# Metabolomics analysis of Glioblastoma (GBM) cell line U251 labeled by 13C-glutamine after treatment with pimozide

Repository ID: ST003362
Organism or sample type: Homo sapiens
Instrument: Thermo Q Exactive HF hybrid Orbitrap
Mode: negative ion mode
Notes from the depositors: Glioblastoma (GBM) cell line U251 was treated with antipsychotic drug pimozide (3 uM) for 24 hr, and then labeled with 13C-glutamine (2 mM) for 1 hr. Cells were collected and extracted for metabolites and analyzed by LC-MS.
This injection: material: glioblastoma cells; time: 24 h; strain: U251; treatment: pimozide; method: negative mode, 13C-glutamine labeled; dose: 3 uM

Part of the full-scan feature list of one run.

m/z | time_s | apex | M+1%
576.972 | 425 | 2.3e6 | -
534.924 | 426 | 5.1e6 | -
291.007 | 426 | 2.1e6 | -
209.004 | 426 | 4.3e6 | -
127.001 | 427 | 8.7e7 | 3
248.960 | 427 | 3.5e7 | 5
262.975 | 427 | 3.5e7 | 6
276.991 | 427 | 1.3e7 | -
141.017 | 427 | 8.1e6 | -
602.912 | 427 | 2.5e6 | -
194.988 | 427 | 1.7e7 | 5
328.058 | 429 | 6.8e6 | 11
306.076 | 429 | 5.0e6 | 13
396.045 | 429 | 4.9e6 | 13
333.075 | 429 | 4.7e6 | 6
401.062 | 429 | 3.4e6 | 10
311.093 | 429 | 3.4e6 | 7
225.061 | 432 | 2.6e7 | 8
239.077 | 432 | 4.0e6 | 10
179.056 | 432 | 7.8e6 | 7
377.006 | 435 | 2.8e6 | -
309.019 | 435 | 7.8e6 | 3
304.002 | 435 | 3.2e6 | -
323.034 | 435 | 2.8e6 | -
391.022 | 435 | 2.1e6 | 4
240.010 | 435 | 1.7e6 | -
172.023 | 435 | 2.1e7 | 5
186.038 | 435 | 3.2e6 | 13
241.032 | 435 | 2.1e7 | 1
236.015 | 435 | 8.8e6 | -
231.059 | 435 | 2.9e6 | 12
104.035 | 436 | 2.4e7 | 4
219.050 | 436 | 2.1e7 | 1
214.033 | 436 | 8.2e6 | -
150.059 | 436 | 3.3e6 | -
233.065 | 436 | 2.6e6 | -
278.087 | 436 | 1.7e6 | -
151.063 | 436 | 1.0e8 | 0
146.046 | 436 | 4.2e7 | 6
173.044 | 436 | 1.4e7 | -
133.052 | 436 | 6.8e6 | -
106.069 | 436 | 5.9e6 | -
168.028 | 436 | 5.8e6 | 6
325.114 | 436 | 5.1e6 | -
347.096 | 436 | 4.7e6 | -
320.097 | 436 | 4.3e6 | 8
342.079 | 436 | 3.7e6 | 9
369.078 | 436 | 3.3e6 | -
364.061 | 436 | 2.9e6 | 9
128.035 | 436 | 2.9e6 | 7
102.056 | 436 | 2.7e6 | -
255.047 | 436 | 2.2e6 | -
149.056 | 436 | 7.2e6 | -
412.966 | 438 | 2.6e6 | 10
398.950 | 439 | 3.0e6 | 8
214.048 | 441 | 2.7e6 | 6
320.062 | 443 | 5.9e6 | 12
342.044 | 443 | 4.0e6 | -
135.040 | 445 | 2.5e6 | -
221.999 | 445 | 2.0e6 | 7
132.030 | 445 | 9.5e6 | 5
136.043 | 445 | 7.5e6 | -
228.064 | 445 | 3.0e6 | -
299.997 | 451 | 6.1e6 | 6
210.028 | 451 | 2.3e7 | 4
232.010 | 451 | 1.8e7 | 4
96.969 | 451 | 3.5e6 | -
78.959 | 451 | 3.1e6 | -
192.018 | 451 | 1.9e6 | -
367.985 | 451 | 1.9e6 | -
606.073 | 458 | 6.3e6 | 20
628.056 | 458 | 2.7e6 | 21
133.014 | 463 | 3.5e6 | 5
137.028 | 463 | 3.2e6 | -
191.020 | 463 | 1.4e7 | 8
195.033 | 463 | 7.1e6 | -
275.124 | 463 | 3.5e6 | -
196.036 | 463 | 3.1e6 | 7
232.944 | 463 | 2.3e6 | -
194.030 | 463 | 2.4e6 | -
164.957 | 463 | 1.9e7 | -
284.915 | 463 | 3.7e6 | -
178.973 | 464 | 3.1e6 | -
336.887 | 464 | 4.9e6 | -
174.947 | 464 | 4.4e6 | -
426.021 | 464 | 4.3e6 | 14
434.863 | 464 | 3.2e6 | -
216.928 | 465 | 2.4e7 | 0
314.905 | 465 | 1.6e7 | -
412.882 | 465 | 9.0e6 | -
198.918 | 465 | 5.4e6 | -
142.975 | 465 | 2.5e6 | -
532.840 | 465 | 1.9e6 | -
158.925 | 465 | 1.8e6 | -
96.970 | 465 | 2.0e8 | 0
194.946 | 465 | 7.9e7 | 0
176.936 | 465 | 4.3e7 | 0
78.959 | 465 | 2.0e7 | -
292.923 | 465 | 1.6e7 | 0
254.913 | 465 | 3.0e6 | -
232.902 | 465 | 2.4e6 | -
565.047 | 466 | 7.6e6 | 16
184.985 | 466 | 6.1e6 | 4
402.994 | 467 | 2.4e6 | 11
195.033 | 467 | 6.5e6 | -
191.020 | 467 | 1.2e7 | 8
196.036 | 467 | 3.0e6 | 7
194.030 | 467 | 2.2e6 | -
133.014 | 468 | 3.0e6 | 5
137.028 | 468 | 2.7e6 | -
172.958 | 470 | 2.0e6 | -
184.985 | 471 | 2.6e6 | 4
275.017 | 480 | 8.1e6 | 7
149.007 | 480 | 5.6e6 | 3
616.161 | 480 | 3.0e6 | 20
611.145 | 480 | 2.1e6 | 26
296.999 | 480 | 1.8e6 | -
96.960 | 484 | 1.4e7 | 0
579.026 | 488 | 1.7e6 | 18
140.986 | 493 | 2.0e6 | -
338.988 | 503 | 7.4e6 | 7
505.987 | 504 | 3.4e6 | 13
145.098 | 515 | 6.2e6 | 6
154.062 | 522 | 2.6e7 | 7
173.104 | 524 | 1.0e7 | 6
312.094 | 529 | 2.2e6 | 12
302.066 | 529 | 4.8e6 | -
282.084 | 534 | 2.2e6 | 11
164.072 | 553 | 2.2e7 | 10
167.018 | 554 | 2.4e6 | -
149.007 | 595 | 1.3e7 | 2
169.014 | 597 | 4.6e6 | -
254.079 | 602 | 3.0e6 | 11
218.103 | 602 | 9.5e7 | 10
437.213 | 602 | 4.5e7 | 20
330.101 | 602 | 3.3e6 | -
348.111 | 603 | 1.8e6 | -
98.972 | 609 | 1.8e6 | -
188.972 | 642 | 1.8e6 | -
203.082 | 650 | 5.2e6 | 12
169.014 | 650 | 5.1e6 | -
171.009 | 651 | 5.2e6 | -
190.054 | 670 | 2.0e6 | 8
129.056 | 672 | 2.1e6 | -
187.010 | 679 | 5.9e6 | -
172.994 | 679 | 5.8e6 | 14
145.051 | 700 | 1.9e6 | 6
129.056 | 709 | 2.2e6 | -
165.019 | 719 | 8.2e6 | 8
121.029 | 719 | 2.0e6 | 7
149.008 | 731 | 1.7e7 | 2
147.012 | 731 | 8.5e6 | -
167.018 | 731 | 4.3e6 | 3
226.985 | 732 | 3.9e6 | -
299.022 | 734 | 2.1e6 | 16
209.045 | 754 | 2.2e6 | 9
189.039 | 754 | 1.8e6 | -
171.009 | 755 | 2.9e6 | -
252.087 | 772 | 2.3e6 | 12
162.839 | 778 | 5.2e6 | -
160.842 | 779 | 5.7e6 | -
159.066 | 801 | 2.3e6 | 8
112.986 | 802 | 1.1e7 | 2
209.045 | 811 | 2.0e6 | 10
160.842 | 816 | 4.8e6 | -
162.839 | 816 | 4.3e6 | -
173.082 | 830 | 1.8e6 | -
353.048 | 896 | 2.0e6 | 21
134.865 | 909 | 3.5e6 | -
132.868 | 909 | 3.2e6 | -
187.097 | 927 | 4.1e6 | 9
132.868 | 934 | 1.8e6 | -
137.024 | 935 | 2.1e6 | 7
134.865 | 935 | 2.0e6 | -
214.145 | 959 | 2.3e6 | 11
242.176 | 1029 | 6.9e6 | 14
264.991 | 1050 | 3.5e6 | 6
221.082 | 1065 | 3.8e6 | 13
251.092 | 1071 | 2.0e6 | -
193.087 | 1077 | 1.8e6 | 12
253.144 | 1088 | 3.4e6 | 16
194.082 | 1134 | 1.8e7 | 11
208.098 | 1149 | 5.9e6 | -
253.083 | 1159 | 2.7e7 | 12
250.144 | 1224 | 1.8e6 | 15
115.921 | 1310 | 9.2e6 | -
100.934 | 1310 | 1.8e7 | -
101.934 | 1310 | 1.9e6 | 5
144.923 | 1315 | 9.7e6 | -
134.895 | 1319 | 2.2e6 | -
61.988 | 1327 | 4.8e6 | -
102.957 | 1327 | 6.6e6 | -
306.918 | 1327 | 4.4e6 | 5
223.798 | 1327 | 3.2e6 | 14
238.931 | 1327 | 3.0e6 | -
374.906 | 1327 | 2.8e6 | 7
155.874 | 1327 | 2.8e6 | -
105.960 | 1327 | 2.7e6 | -
442.893 | 1327 | 2.2e6 | 7
157.872 | 1327 | 2.2e6 | -
221.800 | 1327 | 2.1e6 | -
104.954 | 1327 | 2.1e6 | -
149.994 | 1327 | 1.9e6 | -
112.986 | 1327 | 9.4e7 | 2
134.865 | 1327 | 2.8e7 | -
132.868 | 1327 | 2.6e7 | -
248.960 | 1327 | 2.0e7 | 4
316.947 | 1327 | 1.9e7 | 6
384.935 | 1327 | 1.1e7 | 8
180.973 | 1327 | 1.1e7 | 3
136.863 | 1327 | 9.9e6 | -
452.922 | 1327 | 7.8e6 | 9
520.909 | 1327 | 4.8e6 | 9
139.897 | 1327 | 4.2e6 | -
141.895 | 1327 | 2.8e6 | 12
588.897 | 1327 | 2.6e6 | 10
127.001 | 1327 | 1.9e6 | 3
98.907 | 1327 | 1.8e6 | -
330.963 | 1327 | 1.8e6 | 7
299.919 | 1327 | 1.7e6 | 17
328.903 | 1327 | 3.9e6 | 6
396.891 | 1327 | 3.7e6 | 11
260.916 | 1328 | 2.9e6 | 6
192.929 | 1328 | 6.4e6 | 2
231.931 | 1328 | 3.9e6 | 13
146.923 | 1328 | 3.0e6 | 3
154.974 | 1328 | 2.1e6 | 3
206.972 | 1328 | 2.0e6 | 5
160.842 | 1329 | 5.5e6 | -
257.819 | 1329 | 2.5e6 | -
255.822 | 1329 | 2.5e6 | -
162.839 | 1329 | 4.9e6 | 4
207.836 | 1331 | 1.0e7 | -
209.833 | 1331 | 3.2e6 | -
205.840 | 1331 | 1.1e7 | -
197.808 | 1331 | 2.5e7 | -
195.811 | 1331 | 2.0e7 | -
199.805 | 1331 | 1.1e7 | -
201.802 | 1331 | 2.4e6 | -
116.928 | 1332 | 7.7e6 | -
100.933 | 1332 | 3.8e6 | -
99.926 | 1332 | 1.8e6 | -
144.923 | 1332 | 2.6e6 | -
61.988 | 1334 | 1.9e6 | -
215.868 | 1334 | 3.8e6 | 3
125.873 | 1334 | 2.8e6 | 2
179.841 | 1334 | 1.7e6 | -
187.861 | 1337 | 1.8e6 | -
134.865 | 1338 | 6.0e6 | -
132.868 | 1338 | 5.4e6 | -
136.863 | 1338 | 2.1e6 | -
154.974 | 1346 | 2.5e6 | -
190.928 | 1349 | 8.7e6 | -
146.939 | 1351 | 4.4e6 | -
178.978 | 1351 | 2.3e6 | 4
235.926 | 1351 | 1.8e6 | 6
